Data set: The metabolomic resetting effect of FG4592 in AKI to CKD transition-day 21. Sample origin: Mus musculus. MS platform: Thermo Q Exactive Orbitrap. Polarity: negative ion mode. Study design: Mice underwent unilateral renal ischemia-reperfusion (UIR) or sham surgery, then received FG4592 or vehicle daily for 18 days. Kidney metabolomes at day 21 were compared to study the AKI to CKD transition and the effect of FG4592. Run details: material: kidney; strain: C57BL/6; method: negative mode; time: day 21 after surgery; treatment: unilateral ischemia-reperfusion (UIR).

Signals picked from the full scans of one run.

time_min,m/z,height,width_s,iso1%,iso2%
11.70,274.094,1.9e5,23,-,-
11.70,323.021,1.6e5,7,-,-
11.70,350.040,1.2e5,12,-,-
11.70,171.830,1.2e5,9,-,-
11.70,275.150,8.3e4,4,-,-
11.70,171.065,5.1e4,54,-,-
11.70,197.807,4.8e4,4,-,-
11.70,475.035,4.7e4,6,-,-
11.70,283.192,4.5e4,34,-,-
11.70,100.039,4.3e4,8,-,-
11.70,438.217,4.0e4,4,-,-
11.70,389.211,3.7e4,4,-,-
11.70,132.065,3.4e4,48,-,-
11.70,185.092,3.4e4,26,-,-
11.71,87.007,3.8e5,14,-,-
11.71,131.034,3.0e5,139,-,-
11.71,227.165,5.4e4,14,-,-
11.71,213.879,5.0e4,5,-,-
11.71,337.089,4.1e4,18,-,-
11.71,189.076,3.8e4,3,-,-
11.71,237.116,3.7e4,4,-,-
11.72,390.815,1.6e5,3,-,-
11.72,388.818,1.5e5,3,-,-
11.72,588.950,1.0e5,3,-,-
11.72,115.013,8.2e4,3,-,-
11.72,590.947,8.2e4,2,-,-
11.72,392.812,7.9e4,3,-,-
11.72,386.821,6.6e4,3,-,-
11.72,421.828,5.1e4,2,-,-
11.72,152.045,3.7e4,12,-,-
11.72,125.042,3.7e4,19,-,-
11.74,415.837,5.4e5,3,-,-
11.74,417.834,4.3e5,3,-,-
11.74,413.840,2.5e5,4,-,-
11.74,419.831,1.7e5,3,-,-
11.74,470.777,1.1e5,3,-,-
11.74,472.774,8.3e4,3,-,-
11.74,488.744,5.9e4,2,-,-
11.74,490.740,5.2e4,2,-,-
11.74,150.000,4.2e4,5,-,-
